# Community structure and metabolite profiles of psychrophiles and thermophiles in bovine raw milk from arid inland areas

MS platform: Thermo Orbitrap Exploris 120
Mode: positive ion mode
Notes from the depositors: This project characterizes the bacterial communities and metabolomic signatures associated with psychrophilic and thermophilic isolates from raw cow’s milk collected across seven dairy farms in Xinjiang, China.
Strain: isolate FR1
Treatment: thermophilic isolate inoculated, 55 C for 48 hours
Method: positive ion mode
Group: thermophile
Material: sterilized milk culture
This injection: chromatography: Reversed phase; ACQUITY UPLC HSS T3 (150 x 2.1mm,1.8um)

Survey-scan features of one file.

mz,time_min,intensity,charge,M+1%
628.0956,7.17,2.6e5,-,-
145.9859,7.17,2.3e5,-,-
690.1573,7.17,3.2e5,-,-
575.3767,7.17,3.1e5,-,-
614.4498,7.17,2.6e5,-,-
566.3752,7.17,2.3e5,-,-
741.0287,7.17,2.1e5,-,-
765.5171,7.17,2.1e5,-,-
199.1811,7.17,1.8e5,-,-
683.3948,7.17,1.8e5,-,-
913.6088,7.18,6.1e5,1,64
658.4757,7.18,3.8e5,-,-
432.8171,7.18,3.5e5,-,-
565.0572,7.18,2.5e5,-,-
912.7644,7.18,2.5e5,-,-
111.5220,7.18,2.5e5,-,-
644.4230,7.18,2.4e5,-,-
628.7648,7.18,2.4e5,-,-
333.2359,7.18,2.4e5,-,-
677.1276,7.18,2.4e5,-,-
538.4847,7.18,1.8e5,-,-
627.1125,7.18,1.8e5,-,-
505.2998,7.18,5.3e5,-,-
530.8714,7.18,5.1e5,-,-
626.4353,7.18,4.3e5,-,-
844.0117,7.18,4.3e5,-,-
862.2337,7.18,4.1e5,-,-
720.9924,7.18,3.8e5,-,-
623.4545,7.18,3.6e5,-,-
853.2004,7.18,3.2e5,-,-
859.6191,7.18,3.0e5,-,-
629.7473,7.18,3.0e5,3,124
435.2952,7.18,2.8e5,-,-
862.0309,7.18,2.7e5,-,-
703.5403,7.18,2.7e5,-,-
550.3811,7.18,2.6e5,-,-
911.7539,7.18,2.2e5,-,-
230.1407,7.18,2.1e5,-,-
316.3220,7.18,1.9e5,-,-
503.4450,7.18,1.8e5,-,-
853.8011,7.18,1.8e5,-,-
646.5014,7.18,1.8e5,-,-
441.3315,7.18,7.4e5,2,52
855.2198,7.18,2.6e5,-,-
696.5034,7.19,1.8e5,-,-
563.4051,7.19,1.8e5,-,-
421.7956,7.19,4.9e5,2,41
755.1768,7.20,2.2e5,-,-
625.9319,7.20,5.4e5,-,-
971.4603,7.20,3.7e5,-,-
368.4262,7.20,3.5e5,-,-
782.9560,7.20,3.5e5,-,-
528.8951,7.20,3.4e5,-,-
902.4591,7.20,2.8e5,-,-
692.4716,7.20,2.2e5,-,-
916.7900,7.20,2.2e5,-,-
226.1809,7.20,1.7e5,-,-
765.6169,7.20,1.4e5,-,-
528.3942,7.21,2.9e5,-,-
131.5338,7.21,2.7e5,-,-
413.2836,7.21,2.4e5,-,-
787.6054,7.21,1.9e5,-,-
758.5684,7.21,2.3e5,-,-
200.9730,7.21,1.8e5,-,-
199.1699,7.22,6.9e5,-,-
111.1171,7.22,3.9e5,-,-
563.4048,7.22,2.9e5,-,-
294.2800,7.22,1.7e5,-,-
628.0954,7.23,3.2e5,-,-
308.2594,7.23,3.0e5,-,-
606.3972,7.23,2.5e5,-,-
844.8050,7.23,2.3e5,-,-
194.1182,7.23,2.2e5,-,-
678.5315,7.23,2.1e5,-,-
319.3006,7.23,2.6e5,-,-
804.6044,7.23,2.5e5,-,-
816.5525,7.23,2.0e5,-,-
784.6601,7.23,1.6e5,-,-
613.4209,7.24,3.8e5,-,-
600.3958,7.24,3.0e5,3,102
682.6365,7.24,2.2e5,-,-
122.0967,7.24,2.0e5,-,-
341.3982,7.24,7.2e5,-,-
554.5524,7.24,6.3e5,-,-
864.2159,7.24,4.3e5,-,-
623.9553,7.24,3.1e5,-,-
533.3489,7.24,3.0e5,-,-
719.0156,7.24,2.9e5,-,-
407.3370,7.24,2.9e5,-,-
509.3603,7.24,2.7e5,-,-
615.0719,7.24,2.7e5,-,-
182.1908,7.24,2.5e5,-,-
544.5470,7.24,2.4e5,-,-
638.2168,7.24,2.1e5,-,-
451.3644,7.24,2.0e5,-,-
224.1287,7.24,1.7e5,-,-
813.5740,7.24,1.7e5,-,-
531.3506,7.24,1.6e5,-,-
862.2332,7.25,3.9e5,-,-
849.2033,7.25,2.7e5,-,-
387.2753,7.25,2.4e5,-,-
701.4564,7.25,2.2e5,-,-
862.6237,7.25,2.1e5,-,-
794.0378,7.25,2.0e5,-,-
728.4707,7.25,1.6e5,-,-
691.1581,7.25,1.4e5,-,-
344.3170,7.25,4.4e5,-,-
859.4192,7.25,4.1e5,-,-
779.5527,7.25,2.1e5,-,-
304.2855,7.25,1.8e5,-,-
593.1595,7.26,5.9e5,-,-
858.8278,7.26,3.8e5,-,-
251.0476,7.26,3.4e5,-,-
847.4210,7.26,3.3e5,-,-
760.5832,7.26,2.8e5,-,-
795.5473,7.26,2.6e5,-,-
785.0523,7.26,2.0e5,-,-
195.1232,7.26,2.5e5,-,-
297.0834,7.27,7.4e5,-,-
304.2645,7.27,5.0e5,-,-
314.2698,7.27,3.6e5,-,-
167.0560,7.27,3.2e5,-,-
355.0711,7.27,3.2e5,-,-
299.0627,7.27,2.1e5,-,-
601.4428,7.27,2.0e5,-,-
603.9193,7.27,4.7e5,2,82
508.8584,7.27,4.3e5,-,-
847.6157,7.27,4.2e5,-,-
599.0792,7.27,3.6e5,-,-
568.4293,7.27,2.9e5,-,-
798.5706,7.27,2.7e5,-,-
522.5985,7.27,2.7e5,-,-
527.4361,7.27,2.3e5,-,-
565.5682,7.27,2.1e5,-,-
906.5704,7.27,2.1e5,-,-
758.5689,7.27,2.0e5,-,-
973.6184,7.27,1.9e5,-,-
201.1644,7.28,6.9e5,-,-
901.6676,7.28,5.4e5,-,-
783.5762,7.28,3.5e5,-,-
669.1782,7.28,2.0e5,-,-
598.7454,7.28,3.3e5,-,-
613.7545,7.28,3.3e5,-,-
613.4831,7.28,3.2e5,-,-
343.2122,7.28,2.7e5,-,-
506.3815,7.28,2.6e5,-,-
595.1584,7.28,2.6e5,-,-
583.4438,7.28,2.1e5,-,-
457.3512,7.28,1.8e5,-,-
972.6994,7.29,5.2e5,-,-
678.4454,7.29,4.6e5,3,75
863.6222,7.29,4.1e5,-,-
859.8218,7.29,3.5e5,-,-
646.5029,7.29,3.3e5,-,-
691.4682,7.29,3.2e5,-,-
102.7276,7.29,3.0e5,-,-
647.9456,7.29,2.9e5,-,-
316.3219,7.29,2.4e5,-,-
783.7465,7.29,2.2e5,-,-
672.5267,7.29,1.7e5,-,-
100.3967,7.29,6.7e5,-,-
319.2128,7.29,6.6e5,-,-
864.8088,7.29,3.7e5,-,-
326.3792,7.29,3.3e5,-,-
781.9661,7.29,3.2e5,-,-
971.2096,7.29,3.1e5,-,-
760.2232,7.29,2.5e5,-,-
342.2289,7.29,2.5e5,-,-
606.3967,7.29,2.5e5,-,-
443.2993,7.29,2.5e5,-,-
511.3363,7.29,2.5e5,-,-
707.0102,7.29,2.5e5,-,-
620.4446,7.29,2.4e5,-,-
472.8296,7.29,2.2e5,-,-
102.6162,7.30,5.7e5,-,-
862.0334,7.30,3.7e5,-,-
594.1600,7.30,3.5e5,-,-
676.7934,7.30,3.3e5,3,120
780.7726,7.30,3.2e5,-,-
794.5408,7.30,2.7e5,-,-
772.0271,7.30,2.6e5,-,-
740.1684,7.30,2.6e5,-,-
560.8820,7.30,2.2e5,-,-
594.6843,7.30,1.8e5,-,-
100.5100,7.30,2.7e5,-,-
301.2022,7.30,2.5e5,-,-
782.1647,7.30,2.0e5,-,-
778.5620,7.31,4.0e5,-,-
602.4764,7.31,3.2e5,-,-
494.8429,7.31,2.1e5,-,-
509.3603,7.31,2.1e5,-,-
539.4160,7.31,2.0e5,-,-
145.9859,7.31,1.9e5,-,-
916.7904,7.32,1.9e5,-,-
662.1188,7.32,4.1e5,-,-
355.3330,7.33,5.0e5,-,-
486.8452,7.33,3.9e5,-,-
584.4746,7.33,2.8e5,-,-
971.2090,7.33,2.7e5,-,-
834.6166,7.33,2.4e5,-,-
860.0181,7.33,2.3e5,-,-
122.0968,7.33,2.2e5,-,-
615.4061,7.33,1.7e5,-,-
228.2328,7.33,6.0e5,-,-
850.2211,7.33,3.5e5,-,-
697.0012,7.33,2.9e5,-,-
540.4487,7.33,2.8e5,-,-
516.8560,7.33,2.7e5,-,-
382.4423,7.33,2.5e5,-,-
495.3909,7.33,2.5e5,-,-
669.1783,7.33,2.0e5,-,-
451.3644,7.34,4.2e5,-,-
377.3150,7.34,3.7e5,-,-
496.4224,7.34,3.4e5,-,-
902.4592,7.34,3.1e5,-,-
660.8013,7.34,2.4e5,-,-
622.7159,7.34,2.2e5,-,-
856.2127,7.34,2.2e5,-,-
641.6290,7.34,1.7e5,-,-
224.1288,7.34,1.6e5,-,-
623.9552,7.34,1.5e5,-,-
698.9790,7.34,3.9e5,-,-
844.8060,7.34,2.6e5,-,-
599.4131,7.34,2.0e5,-,-
200.9730,7.34,1.8e5,-,-
778.3602,7.35,2.7e5,-,-
782.3569,7.35,2.5e5,-,-
711.5236,7.35,2.0e5,-,-
398.2338,7.35,1.9e5,-,-
829.1889,7.35,1.8e5,-,-
100.3967,7.35,7.1e5,-,-
407.3374,7.35,6.1e5,-,-
901.6678,7.35,6.1e5,-,-
864.4165,7.35,4.3e5,-,-
584.0699,7.35,3.3e5,-,-
861.8316,7.35,3.1e5,-,-
972.1981,7.35,2.9e5,-,-
488.3663,7.35,2.5e5,-,-
814.5756,7.35,2.4e5,-,-
275.2589,7.35,1.8e5,-,-
797.3311,7.35,1.7e5,-,-
483.4095,7.35,1.6e5,-,-
364.3433,7.35,1.5e5,-,-
452.3958,7.36,3.1e5,-,-
856.6147,7.36,2.6e5,-,-
679.6197,7.36,2.5e5,-,-
959.6901,7.36,2.4e5,-,-
300.2906,7.36,6.3e5,-,-
408.3696,7.36,4.1e5,-,-
600.5729,7.36,1.9e5,-,-
859.8196,7.37,3.0e5,-,-
725.4932,7.37,2.8e5,3,100
662.7870,7.37,3.6e5,-,-
844.2086,7.37,2.9e5,-,-
585.4421,7.37,1.8e5,-,-
369.2624,7.38,5.2e5,-,-
355.4139,7.38,4.9e5,-,-
779.3513,7.38,2.8e5,-,-
139.9882,7.38,2.2e5,-,-
916.7896,7.38,1.9e5,-,-
262.1808,7.38,1.6e5,-,-
102.6162,7.38,5.9e5,-,-
848.6107,7.38,3.5e5,-,-
647.4427,7.38,3.0e5,-,-
875.5684,7.38,2.5e5,-,-
712.8028,7.38,2.5e5,-,-
703.5406,7.38,2.4e5,-,-
765.6173,7.38,1.9e5,-,-
487.3259,7.38,1.4e5,-,-
221.1907,7.39,7.7e5,-,-
847.8119,7.39,6.5e5,-,-
584.4389,7.39,6.3e5,-,-
121.1015,7.39,5.4e5,-,-
109.1015,7.39,4.9e5,-,-
582.4077,7.39,4.1e5,-,-
778.1582,7.39,3.5e5,-,-
663.7697,7.39,2.7e5,-,-
740.8345,7.39,2.7e5,-,-
544.5467,7.39,2.6e5,-,-
444.3390,7.39,2.5e5,-,-
516.8562,7.39,2.4e5,-,-
147.1172,7.39,2.3e5,-,-
728.4702,7.39,2.3e5,-,-
145.9859,7.39,2.0e5,-,-
626.4331,7.39,1.8e5,-,-
853.2005,7.39,7.2e5,-,-
538.8694,7.39,3.3e5,-,-
860.6112,7.39,2.9e5,-,-
579.4279,7.39,2.7e5,-,-
860.2174,7.39,2.6e5,-,-
606.5187,7.39,2.6e5,-,-
798.3203,7.39,2.4e5,-,-
777.5696,7.39,2.0e5,-,-
294.2799,7.39,1.7e5,-,-
501.4294,7.39,1.6e5,-,-
861.8317,7.40,3.4e5,-,-
427.2471,7.40,3.3e5,-,-
713.2353,7.40,2.4e5,-,-
118.5280,7.40,2.2e5,-,-
101.7309,7.40,1.4e5,-,-
629.4050,7.40,2.7e5,-,-
494.8427,7.40,2.6e5,2,84
629.4705,7.40,2.2e5,-,-
408.3330,7.41,4.5e5,-,-
633.4197,7.41,3.3e5,-,-
862.6281,7.41,3.2e5,-,-
571.0457,7.41,2.7e5,-,-
649.7641,7.41,2.6e5,-,-
712.2373,7.41,2.4e5,-,-
682.6369,7.41,2.2e5,-,-
777.1671,7.41,1.9e5,-,-
464.8325,7.41,1.8e5,-,-
622.7154,7.41,1.6e5,-,-
840.0091,7.41,2.1e5,-,-
911.7524,7.41,2.0e5,-,-
613.4843,7.41,1.9e5,-,-
669.1782,7.41,1.8e5,-,-
102.7277,7.42,3.8e5,-,-
840.2095,7.42,3.2e5,-,-
370.3331,7.42,2.4e5,-,-
557.4161,7.42,2.3e5,-,-
950.5755,7.42,2.3e5,-,-
576.5085,7.42,1.5e5,-,-
589.3938,7.42,5.3e5,1,46
628.4653,7.42,4.3e5,-,-
541.4160,7.42,3.7e5,-,-
637.3067,7.42,3.7e5,-,-
654.3343,7.42,3.4e5,-,-
659.2893,7.42,2.7e5,-,-
844.0141,7.42,2.5e5,-,-
586.0550,7.42,2.4e5,-,-
618.4249,7.42,2.3e5,-,-
855.4237,7.42,2.1e5,-,-
102.1279,7.42,1.8e5,-,-
836.8040,7.42,1.6e5,-,-
497.3893,7.43,4.1e5,-,-
855.2190,7.43,3.3e5,-,-
562.3693,7.43,2.5e5,-,-
584.0705,7.43,2.1e5,-,-
711.4873,7.43,2.1e5,-,-
100.5098,7.44,2.3e5,-,-
531.2758,7.44,6.4e5,-,-
548.3026,7.44,4.4e5,-,-
856.4127,7.44,2.3e5,-,-
649.4272,7.44,2.0e5,-,-
840.6089,7.45,2.0e5,-,-
494.5675,7.45,2.2e5,-,-
860.4104,7.46,2.9e5,-,-
576.3334,7.46,2.3e5,-,-
717.5223,7.46,1.9e5,-,-
577.5202,7.46,1.9e5,-,-
501.3775,7.46,1.6e5,-,-
215.1259,7.46,1.5e5,-,-
783.5745,7.46,2.1e5,-,-
144.9863,7.46,1.5e5,-,-
600.5728,7.48,1.9e5,-,-
968.6922,7.48,2.1e5,-,-
